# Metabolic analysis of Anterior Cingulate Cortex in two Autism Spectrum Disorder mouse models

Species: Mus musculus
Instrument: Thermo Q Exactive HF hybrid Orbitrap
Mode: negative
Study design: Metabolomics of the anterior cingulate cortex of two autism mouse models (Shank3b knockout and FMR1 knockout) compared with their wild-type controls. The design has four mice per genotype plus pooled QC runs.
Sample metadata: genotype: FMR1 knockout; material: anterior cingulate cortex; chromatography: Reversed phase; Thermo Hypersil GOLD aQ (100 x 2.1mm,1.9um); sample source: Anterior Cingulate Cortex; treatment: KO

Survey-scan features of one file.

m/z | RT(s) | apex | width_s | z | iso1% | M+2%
1264.1612 | 539 | 1.4e5 | 3 | - | - | -
235.9631 | 539 | 1.2e5 | 9 | - | - | -
273.1284 | 539 | 2.8e5 | 4 | - | - | -
1255.3581 | 540 | 1.2e5 | 7 | - | - | -
115.9449 | 540 | 1.4e5 | 1 | - | - | -
1263.4939 | 541 | 1.4e5 | 3 | - | - | -
1255.8602 | 541 | 1.4e5 | 4 | - | - | -
1255.6094 | 541 | 1.3e5 | 4 | - | - | -
115.8999 | 541 | 1.5e5 | 2 | - | - | -
1185.3503 | 542 | 8.7e5 | 5 | 1 | 53 | -
1185.0997 | 542 | 3.9e5 | 4 | - | - | -
1185.6013 | 543 | 1.1e6 | 5 | 2 | 75 | -
1199.8303 | 543 | 1.2e5 | 3 | - | - | -
1185.8514 | 543 | 1.0e6 | 5 | 1 | 14 | -
1153.9176 | 544 | 2.3e5 | 9 | - | - | -
1152.9190 | 544 | 1.9e5 | 7 | - | - | -
565.2352 | 544 | 1.8e5 | 4 | 1 | 35 | -
115.8995 | 545 | 2.2e5 | 4 | - | - | -
1153.2521 | 545 | 3.5e5 | 7 | 3 | 114 | -
1154.2538 | 545 | 1.4e5 | 5 | - | - | -
660.3054 | 545 | 1.3e5 | 4 | - | - | -
1074.0420 | 545 | 1.2e5 | 4 | 2 | 102 | -
583.2821 | 546 | 1.3e5 | 5 | 1 | 44 | -
235.9101 | 546 | 1.5e5 | 3 | - | - | -
138.0202 | 546 | 6.4e5 | 6 | - | - | -
1077.2180 | 547 | 1.5e5 | 8 | - | - | -
1111.2328 | 547 | 1.7e5 | 6 | - | - | -
1076.8835 | 548 | 1.8e5 | 7 | - | - | -
116.9329 | 548 | 1.6e5 | 14 | - | - | -
1110.2323 | 548 | 1.3e5 | 6 | - | - | -
160.9392 | 548 | 2.5e5 | 4 | - | - | -
476.7138 | 548 | 1.8e5 | 4 | 2 | 63 | -
1110.5661 | 549 | 2.3e5 | 8 | 3 | 115 | -
214.1455 | 550 | 3.0e5 | 4 | - | - | -
888.0671 | 550 | 5.4e5 | 5 | 3 | 89 | -
115.9446 | 550 | 2.3e5 | 5 | - | - | -
116.9312 | 550 | 2.1e5 | 1 | - | - | -
462.1931 | 550 | 1.9e5 | 7 | - | - | -
235.9122 | 550 | 1.3e5 | 6 | - | - | -
1335.1098 | 550 | 1.2e5 | 6 | - | - | -
1334.8620 | 550 | 1.3e5 | 5 | - | - | -
115.9236 | 551 | 1.8e5 | 3 | - | - | -
887.7350 | 551 | 2.8e5 | 4 | - | - | -
116.9528 | 552 | 1.7e5 | 6 | - | - | -
236.0415 | 552 | 1.6e5 | 2 | - | - | -
611.8222 | 553 | 1.8e5 | 5 | 2 | 54 | -
1033.8624 | 553 | 1.6e5 | 2 | 3 | 129 | -
383.9415 | 553 | 1.7e5 | 302 | - | - | -
115.8981 | 554 | 2.6e5 | 5 | - | - | -
116.9056 | 554 | 1.9e5 | 9 | - | - | -
235.9074 | 554 | 1.6e5 | 9 | - | - | -
1034.8645 | 554 | 1.3e5 | 5 | - | - | -
1289.5864 | 554 | 1.2e5 | 5 | 1 | 39 | -
712.8703 | 554 | 1.3e5 | 5 | 2 | 75 | -
858.7243 | 555 | 3.4e5 | 4 | 3 | 182 | -
860.0567 | 555 | 1.8e5 | 6 | - | - | -
237.9782 | 555 | 1.3e5 | 40 | - | - | -
115.9434 | 555 | 2.6e5 | 13 | - | - | -
116.9512 | 555 | 2.0e5 | 10 | - | - | -
115.9161 | 556 | 1.2e5 | 5 | - | - | -
115.9441 | 557 | 2.6e5 | 8 | - | - | -
921.8015 | 558 | 1.5e5 | 5 | 1 | 72 | -
236.0389 | 558 | 1.6e5 | 7 | - | - | -
115.9233 | 558 | 2.1e5 | 2 | - | - | -
115.9259 | 559 | 1.3e5 | 3 | - | - | -
977.9990 | 559 | 7.1e5 | 4 | 2 | 101 | -
922.1359 | 559 | 1.9e5 | 4 | 3 | 86 | -
1006.4646 | 560 | 1.2e5 | 4 | - | - | -
115.9163 | 560 | 1.2e5 | 5 | - | - | -
651.6638 | 560 | 4.1e5 | 4 | 3 | 96 | -
986.8260 | 560 | 7.2e5 | 5 | 3 | 163 | -
843.0402 | 560 | 2.3e5 | 4 | 3 | 132 | -
948.8118 | 561 | 1.3e5 | 4 | 3 | 117 | -
1182.3486 | 561 | 1.6e5 | 5 | - | - | -
115.8996 | 562 | 2.3e5 | 9 | - | - | -
116.9072 | 562 | 1.6e5 | 9 | - | - | -
1182.8494 | 562 | 5.2e5 | 5 | 2 | 86 | -
1182.5992 | 562 | 5.0e5 | 4 | 2 | 99 | -
115.9247 | 562 | 1.7e5 | 10 | - | - | -
144.0460 | 562 | 3.8e5 | 6 | - | - | -
235.9118 | 562 | 1.3e5 | 8 | - | - | -
116.9523 | 562 | 1.9e5 | 4 | - | - | -
236.0414 | 562 | 1.6e5 | 7 | - | - | -
236.0368 | 563 | 1.3e5 | 7 | - | - | -
116.9333 | 563 | 1.4e5 | 6 | - | - | -
116.9325 | 563 | 1.3e5 | 12 | - | - | -
966.5068 | 564 | 1.2e5 | 4 | 1 | 59 | -
115.9160 | 564 | 1.3e5 | 3 | - | - | -
967.0084 | 565 | 1.3e5 | 3 | - | - | -
116.9523 | 566 | 1.9e5 | 5 | - | - | -
235.0402 | 566 | 1.6e5 | 8 | - | - | -
159.1032 | 567 | 1.8e5 | 6 | - | - | -
1232.6280 | 567 | 5.1e5 | 5 | 2 | 133 | -
1232.3772 | 567 | 3.1e5 | 4 | 2 | 237 | -
115.9428 | 567 | 2.5e5 | 2 | - | - | -
743.7015 | 567 | 1.4e5 | 3 | 3 | 114 | -
115.9162 | 568 | 1.3e5 | 6 | - | - | -
116.9071 | 568 | 1.5e5 | 2 | - | - | -
384.9392 | 568 | 1.5e5 | 297 | - | - | -
115.8989 | 569 | 2.7e5 | 3 | - | - | -
235.9095 | 569 | 1.5e5 | 14 | - | - | -
415.2210 | 569 | 1.3e5 | 4 | - | - | -
116.9318 | 571 | 1.3e5 | 1 | - | - | -
316.7798 | 572 | 1.4e5 | 27 | - | - | -
1140.3193 | 572 | 1.2e5 | 6 | - | - | -
115.9164 | 572 | 1.3e5 | 8 | - | - | -
115.8990 | 573 | 2.6e5 | 3 | - | - | -
116.9065 | 573 | 1.8e5 | 3 | - | - | -
236.0410 | 573 | 1.6e5 | 16 | - | - | -
1038.4315 | 574 | 1.5e5 | 5 | - | - | -
1139.8181 | 574 | 1.3e5 | 4 | - | - | -
115.9425 | 574 | 2.2e5 | 2 | - | - | -
235.0396 | 574 | 1.6e5 | 1 | - | - | -
1140.0698 | 574 | 1.4e5 | 6 | - | - | -
691.9515 | 574 | 1.4e5 | 2 | - | - | -
115.8979 | 575 | 2.6e5 | 2 | - | - | -
1038.1812 | 575 | 1.2e5 | 5 | 2 | 127 | -
185.1551 | 575 | 1.4e5 | 654 | - | - | -
116.9071 | 576 | 1.7e5 | 3 | - | - | -
1134.0520 | 577 | 5.7e5 | 5 | 1 | 17 | -
1133.8014 | 577 | 5.6e5 | 5 | 2 | 117 | -
885.7033 | 577 | 2.2e5 | 1 | - | - | -
906.6400 | 577 | 2.1e5 | 2 | - | - | -
115.8973 | 577 | 1.9e5 | 2 | - | - | -
763.2285 | 578 | 2.1e5 | 3 | - | - | -
907.4407 | 578 | 1.7e5 | 6 | - | - | -
907.0399 | 578 | 3.2e5 | 6 | - | - | -
1134.5534 | 578 | 4.2e5 | 5 | - | - | -
907.2407 | 578 | 2.9e5 | 5 | - | - | -
1133.5513 | 578 | 2.9e5 | 5 | - | - | -
906.8399 | 578 | 2.6e5 | 6 | - | - | -
1006.6697 | 578 | 2.3e5 | 7 | - | - | -
885.4231 | 578 | 1.6e5 | 2 | - | - | -
790.7006 | 578 | 1.8e5 | 5 | - | - | -
763.2967 | 578 | 1.6e5 | 2 | - | - | -
907.6411 | 578 | 1.5e5 | 4 | - | - | -
962.7675 | 578 | 1.2e5 | 7 | - | - | -
1488.7255 | 579 | 1.4e5 | 7 | - | - | -
115.9425 | 579 | 2.8e5 | 8 | - | - | -
962.7255 | 579 | 2.7e5 | 3 | - | - | -
1006.4384 | 579 | 1.6e5 | 2 | - | - | -
225.0084 | 579 | 1.4e5 | 4 | - | - | -
790.6290 | 579 | 3.4e5 | 5 | - | - | -
115.8988 | 579 | 3.3e5 | 8 | - | - | -
820.0618 | 579 | 2.3e5 | 4 | - | - | -
922.4408 | 579 | 2.1e5 | 6 | - | - | -
851.3706 | 579 | 2.0e5 | 8 | - | - | -
962.5937 | 579 | 1.8e5 | 4 | - | - | -
157.9451 | 579 | 1.3e5 | 57 | - | - | -
819.9131 | 580 | 4.6e5 | 2 | - | - | -
851.6794 | 580 | 3.8e5 | 3 | - | - | -
922.5694 | 580 | 3.5e5 | 3 | - | - | -
819.8367 | 580 | 3.1e5 | 3 | 3 | 87 | -
790.4868 | 580 | 2.7e5 | 4 | - | - | -
790.7730 | 580 | 2.2e5 | 5 | - | - | -
737.8189 | 580 | 2.0e5 | 2 | - | - | -
850.7922 | 580 | 1.9e5 | 2 | - | - | -
1489.0593 | 580 | 1.6e5 | 6 | - | - | -
737.8527 | 580 | 1.5e5 | 4 | - | - | -
885.3440 | 580 | 1.4e5 | 6 | - | - | -
1116.0427 | 580 | 1.2e5 | 5 | 2 | 93 | -
885.4655 | 580 | 3.8e5 | 4 | - | - | -
853.6371 | 580 | 1.7e5 | 4 | - | - | -
1116.2905 | 580 | 1.5e5 | 6 | - | - | -
922.6937 | 580 | 1.5e5 | 3 | - | - | -
1054.5074 | 580 | 1.4e5 | 3 | - | - | -
851.5636 | 581 | 3.1e5 | 4 | - | - | -
115.9231 | 581 | 3.0e5 | 5 | - | - | -
819.9498 | 581 | 2.3e5 | 3 | - | - | -
116.9311 | 581 | 2.0e5 | 6 | - | - | -
1488.3907 | 581 | 1.4e5 | 7 | - | - | -
449.2128 | 581 | 1.4e5 | 5 | 2 | 49 | -
962.5517 | 581 | 1.4e5 | 5 | - | - | -
962.9427 | 581 | 1.2e5 | 4 | - | - | -
1006.4816 | 581 | 3.1e5 | 2 | - | - | -
922.6123 | 581 | 3.0e5 | 5 | - | - | -
851.6010 | 581 | 2.9e5 | 4 | - | - | -
460.1774 | 581 | 2.4e5 | 4 | - | - | -
1006.3483 | 581 | 2.3e5 | 3 | - | - | -
851.6398 | 581 | 2.1e5 | 7 | - | - | -
851.7570 | 581 | 1.7e5 | 4 | - | - | -
115.9163 | 581 | 1.5e5 | 13 | - | - | -
822.0193 | 581 | 1.5e5 | 3 | - | - | -
922.7790 | 581 | 1.3e5 | 2 | - | - | -
851.4087 | 581 | 3.5e5 | 2 | - | - | -
820.0241 | 581 | 3.3e5 | 3 | - | - | -
885.5842 | 581 | 3.3e5 | 5 | - | - | -
962.8116 | 581 | 2.9e5 | 5 | - | - | -
790.5224 | 581 | 2.2e5 | 2 | - | - | -
763.4349 | 581 | 1.9e5 | 5 | - | - | -
252.9290 | 581 | 1.9e5 | 42 | - | - | -
962.6364 | 581 | 1.7e5 | 5 | - | - | -
278.9253 | 581 | 1.5e5 | 170 | - | - | -
920.6911 | 581 | 1.2e5 | 4 | - | - | -
922.5276 | 581 | 4.3e5 | 2 | - | - | -
851.5243 | 581 | 4.1e5 | 4 | - | - | -
962.6818 | 581 | 3.1e5 | 3 | - | - | -
763.3666 | 581 | 2.6e5 | 5 | - | - | -
885.7468 | 581 | 2.3e5 | 6 | - | - | -
819.8756 | 581 | 2.2e5 | 6 | - | - | -
